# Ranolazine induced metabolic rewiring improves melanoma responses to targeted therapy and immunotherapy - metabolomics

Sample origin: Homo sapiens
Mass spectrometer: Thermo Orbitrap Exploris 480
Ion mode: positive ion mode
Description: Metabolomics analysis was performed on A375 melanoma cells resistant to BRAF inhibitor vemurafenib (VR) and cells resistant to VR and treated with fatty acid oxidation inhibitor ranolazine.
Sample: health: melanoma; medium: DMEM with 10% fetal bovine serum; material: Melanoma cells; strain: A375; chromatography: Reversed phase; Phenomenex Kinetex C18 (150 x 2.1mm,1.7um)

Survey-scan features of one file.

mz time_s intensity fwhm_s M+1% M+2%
131.082 193 2.1e5 1 - -
129.066 193 1.1e5 1 - -
115.050 193 9.5e4 2 - -
227.410 193 8.3e4 5 - -
268.661 193 7.6e4 2 - -
793.593 193 5.1e4 5 - -
282.279 194 8.5e5 4 19 -
284.295 194 1.4e5 9 22 -
217.105 194 1.1e5 22 - -
296.258 194 9.3e4 2 - -
383.204 194 9.2e4 1 - -
280.263 194 7.5e4 5 - -
270.279 194 7.2e4 2 - -
441.189 194 7.1e4 1 - -
862.626 194 6.7e4 3 - -
229.141 194 5.2e4 17 - -
158.154 194 4.5e4 24 - -
146.980 195 2.2e5 1 - -
152.118 196 1.0e5 5 - -
164.118 196 5.4e4 3 - -
90.977 196 8.2e4 16 - -
163.098 197 5.0e5 3 - -
87.092 197 1.0e6 1 3 -
128.118 197 7.3e5 1 6 -
97.076 197 7.3e5 1 - -
126.103 197 5.8e5 2 6 -
111.092 197 5.6e5 1 8 -
112.087 197 4.4e5 1 - -
95.061 197 4.3e5 1 - -
113.107 197 2.7e5 1 - -
70.065 197 2.6e5 2 - -
99.092 197 2.4e5 1 - -
136.087 197 2.4e5 1 - -
74.060 197 2.4e5 16 - -
138.103 197 2.1e5 1 - -
167.129 197 1.9e5 1 - -
140.118 197 1.8e5 1 - -
101.035 197 1.6e5 2 - -
100.039 197 1.4e5 1 - -
131.082 197 1.4e5 2 - -
72.081 197 1.3e5 1 - -
109.076 197 1.3e5 1 - -
114.103 197 1.3e5 1 - -
135.079 197 1.2e5 1 - -
150.103 197 1.1e5 1 - -
125.107 197 1.1e5 2 - -
101.107 197 1.0e5 2 - -
115.050 197 8.9e4 3 - -
154.134 197 7.9e4 1 - -
115.123 197 5.7e4 2 - -
117.066 197 5.6e4 2 - -
123.092 197 4.3e4 2 - -
86.060 197 4.2e4 3 - -
74.096 198 2.2e5 1 - -
81.046 198 6.9e4 2 - -
628.195 198 6.0e4 2 58 -
299.110 198 5.6e5 24 15 -
146.980 198 3.0e5 3 - -
642.192 198 6.5e4 4 43 -
227.408 198 7.4e4 4 - -
163.098 199 4.8e5 2 - -
248.148 199 1.6e5 11 - -
565.429 199 1.1e5 4 80 -
386.275 200 1.7e5 6 20 -
768.590 200 7.6e4 4 - -
268.661 200 4.7e4 8 - -
739.606 200 3.0e5 3 46 -
84.510 200 1.3e5 4 - -
341.305 200 8.9e5 2 22 2
744.590 200 7.7e4 4 54 -
376.342 200 5.6e4 2 - -
267.268 200 7.1e4 4 24 -
386.777 201 9.6e4 4 - -
175.098 201 9.3e4 4 - -
560.501 202 1.7e5 4 33 -
591.330 202 4.6e4 2 - -
163.098 203 5.8e5 4 - -
111.092 203 2.8e5 3 - -
248.649 203 4.8e4 9 - -
110.522 203 4.7e4 1 - -
140.068 204 1.3e5 22 - -
640.195 204 4.7e4 8 - -
647.392 204 5.7e5 12 - -
538.520 204 9.0e4 7 - -
128.118 205 5.2e5 4 - -
140.118 205 1.3e5 3 - -
110.522 205 4.4e4 7 - -
131.082 205 9.0e4 2 - -
648.395 206 2.3e5 12 - -
175.098 206 9.6e4 2 - -
693.398 206 4.6e4 5 - -
140.082 206 7.1e5 2 - -
123.079 206 6.9e5 3 - -
126.103 206 3.6e5 5 - -
663.366 206 9.7e4 9 48 -
197.103 206 5.1e4 2 - -
649.399 207 6.0e4 11 - -
144.982 207 5.4e5 13 - -
146.980 207 2.9e5 8 - -
704.452 208 8.7e4 11 - -
